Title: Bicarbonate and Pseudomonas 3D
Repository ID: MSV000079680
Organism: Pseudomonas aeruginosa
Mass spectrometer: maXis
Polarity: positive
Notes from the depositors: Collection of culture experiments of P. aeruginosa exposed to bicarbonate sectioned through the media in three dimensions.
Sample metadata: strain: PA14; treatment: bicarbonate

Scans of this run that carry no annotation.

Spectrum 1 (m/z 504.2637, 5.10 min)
504.2667 | 100
502.2179 | 13
487.2596 | 13
486.2499 | 19
468.2427 | 14
466.2076 | 15
404.0059 | 13
386.2225 | 15
377.1507 | 13
336.1040 | 15
308.9082 | 14
295.9969 | 14
122.0965 | 13
91.0481 | 14

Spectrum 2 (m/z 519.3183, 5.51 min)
475.3932 | 7
459.0620 | 8
356.2690 | 9
344.9136 | 9
341.0959 | 7
282.1438 | 8
277.9922 | 8
261.2241 | 10
261.1698 | 21
260.1621 | 100
246.8885 | 8
223.1864 | 9
183.9941 | 8
153.1214 | 8

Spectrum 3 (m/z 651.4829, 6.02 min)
581.1139 | 14
464.9723 | 13
424.1155 | 14
377.2086 | 13
365.2746 | 14
338.2295 | 27
337.2885 | 13
337.2384 | 100
328.9162 | 13
326.2072 | 14
324.2212 | 15
323.0518 | 13
238.1903 | 15
164.9164 | 13

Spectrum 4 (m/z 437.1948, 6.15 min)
437.1967 | 100
332.1836 | 16
330.1253 | 12
311.1870 | 14
303.1649 | 14
303.1222 | 12
293.2028 | 13
254.1413 | 14
198.0760 | 14
176.9292 | 12
171.0638 | 15
153.0678 | 12
152.0146 | 13
86.0927 | 13

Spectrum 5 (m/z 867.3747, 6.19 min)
635.3016 | 7
464.0909 | 6
457.1880 | 9
456.7504 | 6
455.1793 | 12
454.1699 | 30
453.1684 | 100
453.1084 | 6
438.1975 | 9
437.1986 | 14
339.2352 | 7
323.1818 | 8
164.9194 | 7
81.0629 | 6

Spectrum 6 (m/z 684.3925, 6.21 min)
468.9378 | 4
454.8827 | 3
443.0977 | 4
441.1583 | 3
339.0848 | 3
279.1579 | 4
272.1993 | 31
271.1897 | 18
270.2527 | 7
270.1839 | 100
263.1532 | 4
201.0556 | 4
168.0819 | 3
100.0086 | 3

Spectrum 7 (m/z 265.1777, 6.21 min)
212.0827 | 18
211.1429 | 17
194.0985 | 17
186.0869 | 25
185.0838 | 28
184.0743 | 100
183.0674 | 15
168.0803 | 17
167.0672 | 17
159.0661 | 29
146.0668 | 18
124.0838 | 15
123.0783 | 22
105.0688 | 16

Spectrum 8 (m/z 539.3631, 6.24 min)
428.9425 | 4
416.8762 | 4
362.1470 | 4
310.2415 | 4
310.1391 | 4
301.1144 | 4
283.2641 | 4
273.2670 | 4
273.2022 | 12
272.2010 | 95
271.1863 | 15
270.1854 | 100
244.1854 | 4
185.0812 | 4

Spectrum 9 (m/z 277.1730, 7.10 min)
202.0844 | 18
188.0735 | 28
187.0610 | 14
176.0652 | 39
175.0892 | 14
175.0608 | 100
174.0533 | 21
163.0733 | 14
149.0159 | 23
148.0666 | 14
147.0675 | 51
131.0724 | 15
128.0450 | 15
93.0467 | 14

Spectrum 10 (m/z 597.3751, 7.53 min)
595.3868 | 7
322.2681 | 2
322.2270 | 3
321.2318 | 8
320.2276 | 27
319.2238 | 100
318.8624 | 2
302.1484 | 3
301.1405 | 25
279.2354 | 2
227.0549 | 2
195.2239 | 2
160.1695 | 2
109.0898 | 2

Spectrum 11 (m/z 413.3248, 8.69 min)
413.3246 | 100
369.2874 | 15
223.1302 | 14
195.1740 | 16
183.1110 | 14
164.9213 | 16
163.1463 | 20
147.1110 | 15
109.0961 | 25
107.0852 | 21
99.0445 | 17
96.0796 | 15
95.0800 | 31
62.9067 | 14

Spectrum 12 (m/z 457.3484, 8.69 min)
457.3438 | 100
455.3224 | 18
436.5057 | 17
321.1856 | 16
302.1222 | 17
256.1156 | 18
200.9902 | 18
184.0772 | 19
177.1299 | 15
170.9958 | 15
150.0988 | 16
123.1154 | 16
109.0982 | 17
95.0807 | 18

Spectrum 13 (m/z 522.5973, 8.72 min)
522.5983 | 100
520.3802 | 13
518.7219 | 14
418.3627 | 11
375.2843 | 10
337.2307 | 10
264.2730 | 12
223.1007 | 12
184.0699 | 13
166.0235 | 10
162.0468 | 11
158.9017 | 10
144.9252 | 13
116.0278 | 10

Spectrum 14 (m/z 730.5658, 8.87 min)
730.5703 | 18
591.5322 | 24
560.5016 | 18
421.2490 | 15
407.3102 | 17
392.1466 | 16
391.2873 | 20
378.2544 | 15
255.2696 | 16
184.0705 | 100
177.1071 | 18
142.9406 | 15
133.0829 | 29
86.0932 | 16

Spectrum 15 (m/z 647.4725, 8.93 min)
647.4691 | 100
503.1910 | 16
392.3222 | 18
375.2395 | 15
349.2744 | 23
349.2431 | 20
336.1913 | 15
335.2437 | 19
335.1982 | 23
334.2744 | 15
321.2393 | 14
321.1954 | 14
264.2672 | 14
209.1261 | 14

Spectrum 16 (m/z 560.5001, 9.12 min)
560.5058 | 100
504.3270 | 12
402.2418 | 12
331.1949 | 12
305.1533 | 11
302.2142 | 17
301.2060 | 18
277.1781 | 12
267.1859 | 12
264.2655 | 11
240.1023 | 13
173.1263 | 13
111.1175 | 13
81.0716 | 12

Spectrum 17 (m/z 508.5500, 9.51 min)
508.5477 | 100
492.5545 | 6
302.2397 | 6
294.7052 | 6
284.2873 | 5
282.3167 | 6
256.2628 | 10
254.2800 | 7
178.1154 | 5
165.1052 | 8
147.1110 | 6
138.0589 | 6
124.0790 | 6
116.1005 | 7

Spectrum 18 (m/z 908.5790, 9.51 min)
739.5084 | 24
738.5049 | 13
576.5083 | 67
575.4957 | 100
562.4056 | 15
537.3345 | 12
424.1232 | 13
410.1497 | 14
377.0846 | 12
334.0958 | 12
311.2592 | 16
251.1234 | 12
162.0706 | 34
101.0647 | 12

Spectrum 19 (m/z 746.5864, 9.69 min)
607.5530 | 17
606.5498 | 25
605.5475 | 56
603.5425 | 16
527.2913 | 13
463.3056 | 14
269.1059 | 13
237.1055 | 13
231.1350 | 13
216.0668 | 15
184.0713 | 100
165.1514 | 13
164.0929 | 14
125.0931 | 13

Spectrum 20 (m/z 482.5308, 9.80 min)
482.5337 | 100
480.5480 | 44
480.5123 | 14
479.5564 | 16
464.5280 | 19
338.3203 | 16
286.3106 | 14
258.2824 | 18
254.2863 | 17
211.9351 | 15
199.2445 | 15
135.0973 | 15
130.1618 | 14
101.0690 | 15

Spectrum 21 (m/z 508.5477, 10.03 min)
508.5508 | 100
493.5636 | 7
492.5479 | 8
419.4283 | 7
282.3106 | 15
273.1516 | 6
256.2609 | 14
254.2817 | 9
208.9843 | 6
149.0194 | 11
109.0968 | 14
97.0662 | 7
88.0700 | 7
85.0938 | 9

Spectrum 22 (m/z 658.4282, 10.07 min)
658.4276 | 100
599.4030 | 12
598.4006 | 23
546.3044 | 12
538.3940 | 9
486.2854 | 10
320.1683 | 13
310.1609 | 16
293.2022 | 11
293.1644 | 11
292.1539 | 23
274.1431 | 10
246.1523 | 27
132.1034 | 9

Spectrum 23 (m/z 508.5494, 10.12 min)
508.5544 | 100
506.3723 | 9
492.5471 | 9
284.3008 | 10
282.3090 | 8
257.2656 | 6
256.2633 | 10
254.2839 | 14
222.1132 | 6
147.1521 | 6
146.0233 | 6
136.0831 | 6
101.0656 | 8
95.0789 | 6

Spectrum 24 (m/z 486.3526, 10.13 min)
486.3503 | 100
483.5259 | 24
443.4341 | 12
374.2258 | 50
262.0980 | 13
241.2270 | 12
234.2452 | 14
221.1860 | 14
182.1139 | 12
179.0925 | 13
146.1045 | 14
124.0853 | 19
121.0986 | 13
109.0611 | 13

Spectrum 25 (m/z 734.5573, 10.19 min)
734.5654 | 12
695.4506 | 6
597.4827 | 9
592.5281 | 6
591.5526 | 10
575.4789 | 7
253.0772 | 5
186.0783 | 5
185.0740 | 8
184.0711 | 100
164.0089 | 6
164.0028 | 7
120.9581 | 8
97.0952 | 5

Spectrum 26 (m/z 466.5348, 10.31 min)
466.5289 | 100
429.3545 | 15
348.3706 | 15
327.2522 | 17
254.2406 | 22
242.2939 | 17
182.1143 | 15
143.0835 | 18
123.1132 | 25
102.0664 | 18
101.0727 | 16
99.0425 | 16
95.0826 | 17
79.0456 | 16

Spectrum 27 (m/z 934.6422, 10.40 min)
750.4291 | 32
749.4328 | 62
694.3693 | 31
693.3713 | 63
675.3596 | 25
638.3057 | 54
637.3000 | 60
583.3621 | 31
582.2578 | 31
581.2377 | 43
528.3036 | 43
527.3025 | 100
471.2387 | 48
415.1765 | 31

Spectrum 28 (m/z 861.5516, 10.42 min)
731.4084 | 25
637.3018 | 35
619.2849 | 18
583.3755 | 18
582.2411 | 22
581.2267 | 29
564.2276 | 17
563.2263 | 40
528.3117 | 64
527.2995 | 88
472.2459 | 52
471.2390 | 100
416.1719 | 31
415.1755 | 78

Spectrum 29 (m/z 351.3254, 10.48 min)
349.3098 | 27
349.2322 | 19
284.2943 | 100
238.0797 | 19
166.0978 | 27
164.1183 | 20
159.1097 | 18
158.1530 | 16
151.1504 | 16
136.0807 | 19
124.0873 | 16
116.1092 | 18
100.0481 | 19
95.0846 | 19

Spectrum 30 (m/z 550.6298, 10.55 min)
550.6330 | 100
548.4384 | 17
464.5107 | 12
307.1541 | 12
282.2983 | 11
268.2978 | 12
254.2868 | 11
206.8870 | 14
194.1651 | 14
185.1320 | 15
165.1084 | 11
127.1092 | 11
112.0880 | 14
88.1058 | 16

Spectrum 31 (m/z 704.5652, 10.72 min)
701.4966 | 17
701.4539 | 20
564.5087 | 43
563.5094 | 69
533.5049 | 14
533.4085 | 13
497.4328 | 13
467.2265 | 14
419.2428 | 13
308.2455 | 14
184.0702 | 100
124.0883 | 27
111.1178 | 14
107.0588 | 22

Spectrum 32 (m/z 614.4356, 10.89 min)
614.4368 | 100
504.3233 | 8
503.3114 | 10
502.3139 | 36
449.1755 | 9
447.1682 | 9
305.2361 | 8
303.2251 | 8
248.0894 | 9
224.1586 | 9
139.1493 | 9
133.1056 | 8
124.0922 | 10
109.0981 | 14

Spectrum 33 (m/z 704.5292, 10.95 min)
701.5261 | 23
667.5711 | 18
564.5051 | 36
563.5053 | 41
434.2935 | 22
322.1586 | 45
304.1528 | 18
286.1761 | 17
249.1435 | 18
217.1100 | 16
190.8525 | 16
184.0737 | 100
163.1575 | 19
123.1356 | 16

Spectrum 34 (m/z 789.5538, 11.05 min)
789.5496 | 100
787.5967 | 15
786.5938 | 19
729.5010 | 16
460.8080 | 19
452.2034 | 15
353.1522 | 18
297.0922 | 16
280.0882 | 16
265.1792 | 15
184.0724 | 39
183.8926 | 16
124.0905 | 14
111.1115 | 18

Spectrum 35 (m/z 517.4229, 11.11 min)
515.4670 | 65
515.4299 | 100
514.5287 | 51
471.4109 | 62
302.1454 | 41
299.1364 | 43
220.1730 | 42
195.1483 | 42
182.1916 | 40
168.9220 | 40
165.1302 | 48
165.0842 | 43
158.9587 | 45
101.0644 | 67

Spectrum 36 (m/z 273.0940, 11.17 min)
230.1366 | 20
228.0806 | 12
188.0674 | 18
186.0546 | 24
175.0621 | 100
174.0867 | 14
156.0405 | 12
153.0897 | 12
148.0855 | 23
147.0637 | 14
146.0569 | 15
130.0630 | 12
100.9549 | 13
95.0575 | 12

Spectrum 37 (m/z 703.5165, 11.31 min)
703.5125 | 100
701.5109 | 25
701.5048 | 14
641.8069 | 10
593.4008 | 10
564.5046 | 16
563.5096 | 30
543.6912 | 9
220.1216 | 11
184.0740 | 43
184.0410 | 12
182.0911 | 10
158.9624 | 10
97.0940 | 10

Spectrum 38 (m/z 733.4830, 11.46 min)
733.4841 | 45
731.5087 | 11
730.5165 | 15
591.5392 | 15
297.0959 | 18
270.9579 | 12
239.2094 | 13
189.0190 | 11
185.0688 | 15
184.1155 | 11
184.0736 | 100
177.1138 | 12
96.0815 | 11
81.0678 | 12

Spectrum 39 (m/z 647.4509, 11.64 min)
647.4476 | 100
535.3221 | 30
483.7908 | 14
475.3156 | 13
350.1612 | 13
281.1399 | 12
277.1446 | 12
272.2948 | 12
212.1138 | 16
196.7935 | 13
183.0759 | 13
155.0685 | 14
135.0691 | 12
124.0789 | 12

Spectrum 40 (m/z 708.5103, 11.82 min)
706.5046 | 19
665.4525 | 19
664.4520 | 22
663.5139 | 16
663.4562 | 84
609.4033 | 21
608.3781 | 46
607.3903 | 89
552.3289 | 43
551.3273 | 100
495.2664 | 32
291.2552 | 17
260.1660 | 17
236.1116 | 18

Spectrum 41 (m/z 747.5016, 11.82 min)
747.4968 | 100
745.5347 | 12
744.5132 | 29
687.4907 | 27
467.2422 | 12
441.2386 | 16
269.1004 | 27
252.1136 | 13
251.0905 | 19
208.2122 | 12
184.0695 | 13
182.1789 | 14
179.0213 | 11
162.9083 | 12

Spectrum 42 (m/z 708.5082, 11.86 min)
708.5049 | 12
665.4505 | 13
664.4579 | 55
663.4520 | 100
609.3900 | 15
608.3855 | 28
607.3898 | 75
553.3242 | 9
552.3282 | 27
551.4246 | 9
551.3224 | 73
496.2679 | 22
495.2610 | 58
440.2096 | 9

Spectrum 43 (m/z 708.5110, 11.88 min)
665.4622 | 11
664.4552 | 31
663.4597 | 73
609.3952 | 15
608.3950 | 49
607.3894 | 100
553.3367 | 15
552.3331 | 48
551.3277 | 92
497.2782 | 6
496.2688 | 18
495.2677 | 47
439.2636 | 7
135.1161 | 7

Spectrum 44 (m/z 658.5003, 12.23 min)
658.5028 | 92
601.4551 | 37
601.4410 | 33
490.3197 | 21
489.3246 | 31
435.2553 | 24
377.1855 | 24
355.2094 | 21
243.0880 | 37
227.0914 | 29
226.0839 | 22
225.0758 | 100
207.0641 | 38
161.0542 | 25

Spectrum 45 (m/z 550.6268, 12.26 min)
550.6216 | 100
534.5629 | 16
509.5351 | 28
508.5475 | 18
271.2497 | 14
260.1734 | 15
254.2816 | 17
248.1805 | 16
236.9768 | 17
200.1739 | 16
184.8934 | 15
171.0687 | 16
163.1164 | 17
123.1155 | 16

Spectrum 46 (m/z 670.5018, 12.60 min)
670.5031 | 100
635.5394 | 13
607.4826 | 12
558.3748 | 16
521.1281 | 12
511.0535 | 12
446.2666 | 13
415.2375 | 12
375.3918 | 12
345.2093 | 13
296.1708 | 13
294.9508 | 15
242.9441 | 11
165.0208 | 12

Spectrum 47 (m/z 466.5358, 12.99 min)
466.5383 | 100
435.2334 | 9
364.2809 | 9
340.7234 | 7
326.3373 | 7
323.1885 | 7
242.2791 | 14
224.1180 | 7
194.8971 | 7
163.1449 | 7
161.0519 | 8
121.0963 | 7
93.0624 | 9
85.0997 | 7

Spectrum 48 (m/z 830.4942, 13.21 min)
764.4983 | 10
763.5560 | 15
763.4992 | 17
762.5006 | 23
755.4019 | 12
437.2462 | 10
360.1453 | 12
227.2011 | 10
216.9187 | 11
200.9484 | 10
185.0750 | 17
184.1068 | 12
184.0730 | 100
86.0964 | 13

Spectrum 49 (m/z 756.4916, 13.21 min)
620.4478 | 10
552.5415 | 10
551.5000 | 9
510.7988 | 10
500.3002 | 10
419.0183 | 11
282.9500 | 11
253.0586 | 10
184.1117 | 17
184.0712 | 100
167.9787 | 9
164.0031 | 10
161.9654 | 15
89.0588 | 9

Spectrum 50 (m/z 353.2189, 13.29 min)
351.3265 | 23
296.1401 | 19
231.1472 | 16
230.1377 | 100
217.1286 | 14
213.1139 | 16
189.1145 | 19
186.8908 | 14
172.0835 | 27
149.0692 | 14
148.1156 | 14
148.0846 | 82
124.0826 | 44
95.0807 | 14
